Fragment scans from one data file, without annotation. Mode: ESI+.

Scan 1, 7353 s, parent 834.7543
mz 834.7532 intensity 100
mz 619.4377 intensity 11
mz 360.8600 intensity 6
mz 265.8328 intensity 6
mz 523.4723 intensity 6
mz 548.4755 intensity 5
mz 178.8873 intensity 4
mz 184.0699 intensity 3
mz 604.5236 intensity 3
mz 561.4379 intensity 3
mz 788.4897 intensity 3
mz 549.4971 intensity 3
mz 702.4899 intensity 3
mz 547.4737 intensity 2

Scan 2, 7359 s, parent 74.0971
mz 46.0656 intensity 100
mz 44.0499 intensity 30
mz 74.0967 intensity 18
mz 45.0576 intensity 7

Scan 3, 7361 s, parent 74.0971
mz 46.0654 intensity 100
mz 44.0502 intensity 34
mz 74.0963 intensity 16

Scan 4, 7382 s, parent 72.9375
mz 72.9368 intensity 100
mz 55.9345 intensity 81
mz 44.0503 intensity 13
mz 43.0189 intensity 9
mz 41.4713 intensity 7
mz 45.0342 intensity 6
mz 42.0345 intensity 5

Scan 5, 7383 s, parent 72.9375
mz 72.9368 intensity 100
mz 55.9346 intensity 96
mz 45.0336 intensity 48
mz 41.0378 intensity 11
mz 56.4009 intensity 9
mz 43.0179 intensity 9
mz 58.0658 intensity 9
mz 44.0493 intensity 7
mz 42.0329 intensity 4

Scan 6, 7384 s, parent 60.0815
mz 44.0499 intensity 100
mz 45.0577 intensity 49
mz 60.0806 intensity 9
mz 42.0353 intensity 5
mz 43.0177 intensity 5

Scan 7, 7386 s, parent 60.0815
mz 44.0499 intensity 100
mz 45.0576 intensity 39
mz 60.0813 intensity 22

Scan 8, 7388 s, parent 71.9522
mz 71.9516 intensity 100
mz 44.0500 intensity 66
mz 42.0342 intensity 18
mz 56.0493 intensity 10
mz 55.9346 intensity 5
mz 55.0545 intensity 3
mz 57.0574 intensity 3
mz 70.0635 intensity 2

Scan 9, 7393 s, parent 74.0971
mz 46.0654 intensity 100
mz 44.0499 intensity 32
mz 74.0964 intensity 14
mz 45.0572 intensity 5

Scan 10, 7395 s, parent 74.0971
mz 46.0655 intensity 100
mz 44.0498 intensity 35
mz 74.0968 intensity 19
mz 45.0577 intensity 5

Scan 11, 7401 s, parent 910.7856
mz 910.7836 intensity 100
mz 599.4980 intensity 8
mz 88.1105 intensity 4
mz 263.2345 intensity 3
mz 82.9453 intensity 3
mz 892.8495 intensity 2
mz 262.2501 intensity 2
mz 865.4019 intensity 1
mz 826.7027 intensity 1
mz 893.7117 intensity 1
mz 887.7726 intensity 1
mz 856.1324 intensity 1
mz 139.1069 intensity 1
mz 585.4965 intensity 1

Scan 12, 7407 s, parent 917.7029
mz 917.7015 intensity 100
mz 74.0989 intensity 1
mz 900.7119 intensity 1
mz 127.0706 intensity 1
mz 781.3113 intensity 1
mz 903.3145 intensity 1
mz 298.1895 intensity 1
mz 883.7828 intensity 1
mz 791.7756 intensity 1
mz 637.4677 intensity 1
mz 854.7386 intensity 1
mz 841.7833 intensity 1

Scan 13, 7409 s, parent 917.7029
mz 917.7006 intensity 100
mz 781.9729 intensity 2
mz 601.5057 intensity 1
mz 157.0794 intensity 1
mz 839.1011 intensity 1
mz 127.0732 intensity 1
mz 544.3265 intensity 1

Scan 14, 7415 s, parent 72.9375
mz 72.9370 intensity 100
mz 55.9345 intensity 71
mz 44.0492 intensity 13
mz 45.0338 intensity 13
mz 43.0180 intensity 11
mz 41.0386 intensity 10
mz 44.0120 intensity 6
mz 42.0350 intensity 6
mz 55.0546 intensity 4
mz 43.0544 intensity 4

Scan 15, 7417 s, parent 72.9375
mz 55.9347 intensity 100
mz 72.9371 intensity 73
mz 45.0342 intensity 19
mz 43.0182 intensity 5
mz 56.9632 intensity 4
mz 42.0330 intensity 3
mz 56.0489 intensity 3

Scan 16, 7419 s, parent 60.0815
mz 44.0500 intensity 100
mz 45.0578 intensity 46
mz 60.0804 intensity 34

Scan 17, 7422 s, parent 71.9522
mz 71.9521 intensity 100
mz 44.0499 intensity 46
mz 55.9340 intensity 9
mz 42.0332 intensity 5
mz 56.0501 intensity 5
mz 45.0468 intensity 4
mz 57.0557 intensity 4
mz 55.9574 intensity 4
mz 44.1229 intensity 2

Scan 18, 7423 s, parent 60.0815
mz 44.0500 intensity 100
mz 45.0579 intensity 31
mz 60.0808 intensity 25

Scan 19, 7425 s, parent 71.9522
mz 71.9516 intensity 100
mz 44.0500 intensity 42
mz 42.0343 intensity 27
mz 42.0411 intensity 17
mz 56.0480 intensity 15
mz 57.0566 intensity 14
mz 55.9345 intensity 13
mz 40.1313 intensity 2

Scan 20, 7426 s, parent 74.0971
mz 46.0655 intensity 100
mz 44.0500 intensity 32
mz 74.0963 intensity 21
mz 45.0577 intensity 7

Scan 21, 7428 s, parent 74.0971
mz 46.0656 intensity 100
mz 44.0500 intensity 27
mz 74.0969 intensity 16
mz 45.0578 intensity 5

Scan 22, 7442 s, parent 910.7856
mz 910.7812 intensity 100
mz 180.0669 intensity 4
mz 46.0638 intensity 4
mz 273.2553 intensity 3
mz 601.4236 intensity 3
mz 588.4942 intensity 3
mz 613.5016 intensity 2
mz 549.4819 intensity 2
mz 600.5116 intensity 2
mz 306.2474 intensity 2
mz 893.7178 intensity 2
mz 563.4847 intensity 2
mz 892.8450 intensity 2
mz 775.6278 intensity 2

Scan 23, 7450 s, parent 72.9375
mz 72.9372 intensity 100
mz 55.9343 intensity 63
mz 45.0340 intensity 13
mz 42.0326 intensity 6
mz 44.0496 intensity 4
mz 41.0399 intensity 2
mz 44.0127 intensity 2

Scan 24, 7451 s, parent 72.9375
mz 72.9370 intensity 100
mz 55.9346 intensity 90
mz 45.0337 intensity 30
mz 44.0498 intensity 12
mz 42.0345 intensity 7
mz 46.0657 intensity 6
mz 43.0171 intensity 3
mz 53.9384 intensity 3

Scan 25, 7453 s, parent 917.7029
mz 917.7000 intensity 100
mz 86.0965 intensity 2
mz 685.1916 intensity 1
mz 62.0596 intensity 1
mz 298.8728 intensity 1
mz 855.5795 intensity 1
mz 871.4960 intensity 1
mz 342.8979 intensity 1
mz 844.9814 intensity 1

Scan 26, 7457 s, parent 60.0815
mz 44.0502 intensity 100
mz 45.0577 intensity 42
mz 60.0816 intensity 22

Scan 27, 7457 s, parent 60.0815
mz 44.0501 intensity 100
mz 45.0578 intensity 37
mz 43.0296 intensity 8
mz 60.0806 intensity 7
mz 42.0349 intensity 5
mz 43.0181 intensity 3

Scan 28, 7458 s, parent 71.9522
mz 71.9515 intensity 100
mz 44.0501 intensity 66
mz 55.9572 intensity 22
mz 42.0339 intensity 13
mz 56.0487 intensity 7
mz 40.2350 intensity 5

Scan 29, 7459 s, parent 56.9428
mz 55.9346 intensity 100
mz 56.9418 intensity 33
mz 56.0491 intensity 28
mz 56.9652 intensity 19
mz 56.9943 intensity 1

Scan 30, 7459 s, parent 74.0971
mz 46.0655 intensity 100
mz 44.0499 intensity 39
mz 74.0965 intensity 34

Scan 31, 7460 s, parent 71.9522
mz 71.9517 intensity 100
mz 44.0502 intensity 76
mz 42.0337 intensity 27
mz 55.9572 intensity 18
mz 56.0499 intensity 9
mz 57.0576 intensity 7

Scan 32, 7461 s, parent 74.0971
mz 46.0656 intensity 100
mz 44.0499 intensity 26
mz 74.0965 intensity 17

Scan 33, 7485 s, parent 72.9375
mz 72.9371 intensity 100
mz 55.9344 intensity 55
mz 45.0341 intensity 13
mz 44.0491 intensity 9
mz 46.0660 intensity 4
mz 42.0329 intensity 2

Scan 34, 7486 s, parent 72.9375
mz 55.9346 intensity 100
mz 72.9369 intensity 86
mz 45.0338 intensity 14
mz 55.0554 intensity 4
mz 43.0174 intensity 4
mz 56.0510 intensity 4

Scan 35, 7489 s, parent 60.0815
mz 44.0501 intensity 100
mz 45.0576 intensity 38
mz 60.0811 intensity 18
mz 43.0177 intensity 7

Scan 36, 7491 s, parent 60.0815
mz 44.0500 intensity 100
mz 60.0809 intensity 42
mz 45.0575 intensity 27
mz 43.0292 intensity 8

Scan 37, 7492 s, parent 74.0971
mz 46.0653 intensity 100
mz 44.0500 intensity 39
mz 74.0964 intensity 19
mz 45.0575 intensity 7

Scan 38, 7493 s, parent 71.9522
mz 71.9513 intensity 100
mz 44.0496 intensity 83
mz 42.0343 intensity 63
mz 57.0577 intensity 15
mz 56.0485 intensity 13
mz 55.9574 intensity 13
mz 55.9343 intensity 10
mz 43.9524 intensity 7
mz 40.1844 intensity 4
mz 41.0374 intensity 3

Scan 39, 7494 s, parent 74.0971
mz 46.0657 intensity 100
mz 44.0500 intensity 42
mz 74.0965 intensity 21
mz 58.0659 intensity 3

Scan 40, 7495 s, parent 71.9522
mz 71.9513 intensity 100
mz 44.0503 intensity 63
mz 55.9559 intensity 15
mz 42.0349 intensity 14
mz 56.0503 intensity 10
mz 55.9337 intensity 6
mz 70.0630 intensity 4
mz 40.1655 intensity 3
mz 57.0577 intensity 3

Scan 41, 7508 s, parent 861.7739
mz 861.7714 intensity 100
mz 564.4996 intensity 6
mz 549.4679 intensity 6
mz 107.0839 intensity 6
mz 153.1257 intensity 6
mz 128.1042 intensity 5
mz 550.4962 intensity 5
mz 313.2767 intensity 5
mz 581.4045 intensity 3
mz 591.4880 intensity 3
mz 559.5561 intensity 3
mz 844.6282 intensity 3
mz 60.0804 intensity 3
mz 263.2370 intensity 2

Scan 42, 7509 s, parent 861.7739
mz 861.7695 intensity 100
mz 288.2390 intensity 4
mz 233.2258 intensity 4
mz 689.3669 intensity 3
mz 260.1947 intensity 3
mz 60.0809 intensity 3
mz 549.4859 intensity 3
mz 601.5168 intensity 3
mz 575.5035 intensity 3
mz 571.4638 intensity 2
mz 189.0947 intensity 2
mz 806.9480 intensity 2
mz 195.0921 intensity 2
mz 548.4791 intensity 2

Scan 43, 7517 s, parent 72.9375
mz 55.9345 intensity 100
mz 72.9371 intensity 81
mz 45.0344 intensity 40
mz 44.0499 intensity 20
mz 42.0342 intensity 16
mz 43.0183 intensity 10
mz 55.0540 intensity 9
mz 56.0127 intensity 8
mz 45.0160 intensity 6
mz 58.0659 intensity 6
mz 56.0497 intensity 5
mz 44.0138 intensity 4
mz 42.9998 intensity 4

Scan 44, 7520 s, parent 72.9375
mz 72.9373 intensity 100
mz 55.9346 intensity 98
mz 45.0334 intensity 11
mz 45.0471 intensity 7
mz 41.0381 intensity 3

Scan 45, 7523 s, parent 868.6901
mz 868.6902 intensity 100
mz 95.0849 intensity 2
mz 205.9566 intensity 1
mz 287.2258 intensity 1
mz 654.8036 intensity 1

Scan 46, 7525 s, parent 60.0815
mz 44.0499 intensity 100
mz 45.0578 intensity 32
mz 60.0809 intensity 21
mz 42.0349 intensity 3
mz 43.0176 intensity 3

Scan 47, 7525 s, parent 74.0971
mz 46.0655 intensity 100
mz 44.0497 intensity 25
mz 74.0966 intensity 18
mz 45.0579 intensity 6

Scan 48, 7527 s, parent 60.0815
mz 44.0498 intensity 100
mz 45.0577 intensity 30
mz 43.0181 intensity 8
mz 60.0805 intensity 7

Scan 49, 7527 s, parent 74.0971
mz 46.0654 intensity 100
mz 44.0499 intensity 27
mz 74.0965 intensity 13
mz 45.0572 intensity 5

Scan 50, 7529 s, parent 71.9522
mz 71.9520 intensity 100
mz 44.0493 intensity 48
mz 42.0337 intensity 29
mz 57.0582 intensity 18
mz 55.9341 intensity 17
mz 56.0496 intensity 9
mz 55.9567 intensity 7
mz 44.0745 intensity 2

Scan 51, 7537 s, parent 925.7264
mz 925.7231 intensity 100
mz 46.0654 intensity 19
mz 597.4883 intensity 1
mz 227.1758 intensity 1
mz 59.0612 intensity 1
mz 47.0675 intensity 1
mz 67.0539 intensity 1
mz 669.4873 intensity 1
mz 670.4873 intensity 1

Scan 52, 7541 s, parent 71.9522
mz 71.9517 intensity 100
mz 44.0498 intensity 59
mz 55.9568 intensity 9
mz 44.0129 intensity 8
mz 56.0489 intensity 6
mz 55.9347 intensity 5
mz 43.0289 intensity 4
mz 57.0576 intensity 3

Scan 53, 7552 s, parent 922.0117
mz 922.0081 intensity 100
mz 576.5051 intensity 17
mz 575.4999 intensity 8
mz 904.7463 intensity 3
mz 648.5032 intensity 3
mz 624.5042 intensity 2
mz 577.5084 intensity 2
mz 311.2370 intensity 2
mz 312.2365 intensity 2
mz 293.2274 intensity 2
mz 201.1657 intensity 2
mz 647.4973 intensity 2
mz 337.2702 intensity 1
mz 294.2295 intensity 1

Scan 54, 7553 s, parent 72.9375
mz 72.9372 intensity 100
mz 55.9348 intensity 82
mz 45.0340 intensity 51
mz 43.0193 intensity 7
mz 46.0645 intensity 3

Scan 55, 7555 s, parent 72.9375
mz 72.9366 intensity 100
mz 55.9347 intensity 58
mz 45.0339 intensity 37
mz 43.0184 intensity 17
mz 45.0526 intensity 7
mz 44.0502 intensity 7
mz 42.0328 intensity 7
mz 46.0657 intensity 6
mz 43.0035 intensity 4
mz 42.0425 intensity 3

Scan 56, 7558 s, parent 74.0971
mz 46.0655 intensity 100
mz 44.0498 intensity 35
mz 74.0967 intensity 20
mz 45.0578 intensity 9

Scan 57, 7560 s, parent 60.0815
mz 44.0499 intensity 100
mz 45.0578 intensity 32
mz 60.0808 intensity 9

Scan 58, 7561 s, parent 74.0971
mz 46.0655 intensity 100
mz 44.0499 intensity 40
mz 74.0966 intensity 21
mz 45.0576 intensity 9

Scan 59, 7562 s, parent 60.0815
mz 44.0500 intensity 100
mz 45.0578 intensity 35
mz 60.0811 intensity 16

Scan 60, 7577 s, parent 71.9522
mz 71.9521 intensity 100
mz 42.0344 intensity 38
mz 44.0490 intensity 37
mz 55.9338 intensity 12
mz 55.9569 intensity 9
mz 42.0976 intensity 7
mz 44.0228 intensity 3
mz 56.2277 intensity 3
mz 56.0481 intensity 3
mz 40.0543 intensity 3
mz 44.4216 intensity 1
mz 56.0354 intensity 1

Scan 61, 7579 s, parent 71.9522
mz 71.9517 intensity 100
mz 44.0497 intensity 37
mz 42.0334 intensity 14
mz 55.9342 intensity 11
mz 55.9577 intensity 11
mz 43.9528 intensity 9
mz 57.0585 intensity 7

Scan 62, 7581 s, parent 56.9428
mz 56.9418 intensity 100
mz 41.0374 intensity 4

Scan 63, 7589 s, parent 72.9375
mz 72.9370 intensity 100
mz 55.9347 intensity 96
mz 45.0339 intensity 20
mz 44.0503 intensity 17
mz 43.0277 intensity 7
mz 45.0535 intensity 7
mz 43.0191 intensity 6

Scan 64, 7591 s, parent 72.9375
mz 72.9370 intensity 100
mz 55.9342 intensity 83
mz 45.0340 intensity 16
mz 45.0139 intensity 9
mz 41.0386 intensity 9
mz 44.9462 intensity 5
mz 41.0131 intensity 5
mz 71.0686 intensity 5
mz 44.9971 intensity 5
mz 56.0483 intensity 4

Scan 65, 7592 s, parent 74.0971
mz 46.0655 intensity 100
mz 44.0499 intensity 36
mz 74.0965 intensity 23

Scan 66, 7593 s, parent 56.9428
mz 55.9347 intensity 100
mz 56.9421 intensity 38
mz 56.9646 intensity 14
mz 56.0494 intensity 10
mz 56.6249 intensity 1

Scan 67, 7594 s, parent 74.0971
mz 46.0656 intensity 100
mz 44.0500 intensity 36
mz 74.0963 intensity 17
mz 45.0574 intensity 5

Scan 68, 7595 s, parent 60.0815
mz 44.0499 intensity 100
mz 45.0579 intensity 35
mz 60.0810 intensity 17
mz 43.0294 intensity 5

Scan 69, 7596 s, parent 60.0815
mz 44.0499 intensity 100
mz 45.0576 intensity 35
mz 60.0815 intensity 18

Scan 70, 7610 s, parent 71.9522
mz 71.9517 intensity 100
mz 44.0496 intensity 34
mz 42.0338 intensity 27
mz 41.0390 intensity 7
mz 55.9564 intensity 6
mz 70.0638 intensity 6
mz 40.1466 intensity 4
mz 43.0532 intensity 3
mz 55.9335 intensity 2

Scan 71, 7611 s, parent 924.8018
mz 46.0654 intensity 100
mz 924.7941 intensity 10

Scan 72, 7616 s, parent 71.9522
mz 71.9516 intensity 100
mz 44.0496 intensity 55
mz 42.0344 intensity 20
mz 57.0580 intensity 11
mz 55.9570 intensity 10
mz 55.9357 intensity 4
mz 70.0618 intensity 3
mz 41.0391 intensity 3
mz 56.2103 intensity 2
mz 40.1005 intensity 2
mz 43.0553 intensity 2

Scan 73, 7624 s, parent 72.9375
mz 55.9346 intensity 100
mz 72.9370 intensity 100
mz 45.0342 intensity 31
mz 43.0182 intensity 12
mz 41.0378 intensity 5
mz 43.0006 intensity 4

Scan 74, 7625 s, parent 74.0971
mz 46.0655 intensity 100
mz 44.0500 intensity 29
mz 74.0967 intensity 26
mz 45.0577 intensity 5

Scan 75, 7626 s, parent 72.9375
mz 55.9346 intensity 100
mz 72.9368 intensity 95
mz 45.0338 intensity 27
mz 44.9964 intensity 8
mz 46.0643 intensity 5
mz 44.0497 intensity 5

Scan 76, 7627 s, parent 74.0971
mz 46.0655 intensity 100
mz 44.0500 intensity 38
mz 74.0965 intensity 25
mz 45.0572 intensity 4

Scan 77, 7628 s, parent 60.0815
mz 44.0499 intensity 100
mz 45.0576 intensity 22
mz 60.0812 intensity 17
mz 43.0295 intensity 5
mz 43.0186 intensity 4

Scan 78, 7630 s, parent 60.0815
mz 44.0498 intensity 100
mz 45.0575 intensity 42
mz 60.0808 intensity 17
mz 43.0176 intensity 8

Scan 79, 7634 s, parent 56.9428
mz 56.9422 intensity 100
mz 41.0386 intensity 26

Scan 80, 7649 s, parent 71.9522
mz 71.9513 intensity 100
mz 44.0498 intensity 63
mz 42.0339 intensity 30
mz 57.0580 intensity 12
mz 56.0503 intensity 8
mz 55.9564 intensity 7
mz 45.0143 intensity 6
mz 40.0279 intensity 4
mz 56.3477 intensity 3
mz 70.0637 intensity 2

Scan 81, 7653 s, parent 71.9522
mz 71.9517 intensity 100
mz 44.0501 intensity 78
mz 41.0386 intensity 11
mz 42.0332 intensity 11
mz 57.0558 intensity 9
mz 40.2160 intensity 4
mz 70.0641 intensity 4

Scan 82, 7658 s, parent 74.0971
mz 46.0655 intensity 100
mz 44.0500 intensity 30
mz 74.0964 intensity 14
mz 45.0576 intensity 4

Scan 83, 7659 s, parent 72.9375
mz 72.9367 intensity 100
mz 55.9347 intensity 74
mz 45.0337 intensity 31
mz 45.0524 intensity 6
mz 44.9786 intensity 5
mz 42.0330 intensity 5
mz 44.0497 intensity 3

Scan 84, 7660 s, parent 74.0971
mz 46.0655 intensity 100
mz 44.0501 intensity 36
mz 74.0966 intensity 18
mz 45.0578 intensity 5

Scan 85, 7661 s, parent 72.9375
mz 55.9346 intensity 100
mz 72.9369 intensity 65
mz 45.0345 intensity 21
mz 44.0498 intensity 10
mz 58.0650 intensity 7
mz 42.0337 intensity 5
mz 46.0661 intensity 4
mz 57.0317 intensity 3

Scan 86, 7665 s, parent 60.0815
mz 44.0500 intensity 100
mz 45.0579 intensity 27
mz 60.0811 intensity 22

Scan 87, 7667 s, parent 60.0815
mz 44.0501 intensity 100
mz 45.0579 intensity 42
mz 60.0813 intensity 9
mz 43.0185 intensity 6

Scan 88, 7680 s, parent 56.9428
mz 55.9345 intensity 100
mz 56.9420 intensity 33
mz 56.0494 intensity 15
mz 56.9648 intensity 13
mz 57.0523 intensity 5
mz 55.9699 intensity 1

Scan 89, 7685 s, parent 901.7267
mz 901.7236 intensity 100
mz 46.0655 intensity 29
mz 47.0683 intensity 1

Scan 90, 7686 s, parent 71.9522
mz 71.9516 intensity 100
mz 44.0500 intensity 52
mz 56.0501 intensity 22
mz 55.9342 intensity 22
mz 42.0342 intensity 13
mz 55.0175 intensity 9
mz 57.0575 intensity 8
mz 40.5072 intensity 4
mz 55.9564 intensity 4
mz 70.0658 intensity 3
mz 45.0333 intensity 2

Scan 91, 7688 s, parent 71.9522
mz 44.0500 intensity 100
mz 71.9516 intensity 93
mz 42.0341 intensity 27
mz 56.0488 intensity 15
mz 44.0133 intensity 14
mz 55.9569 intensity 6
mz 57.0586 intensity 5

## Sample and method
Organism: Homo sapiens
Instrument: 6545 Q-TOF LC/MS
Run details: dose: 25 uL injection
Project: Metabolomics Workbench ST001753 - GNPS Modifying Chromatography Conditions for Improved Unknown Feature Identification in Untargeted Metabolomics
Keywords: GNPS
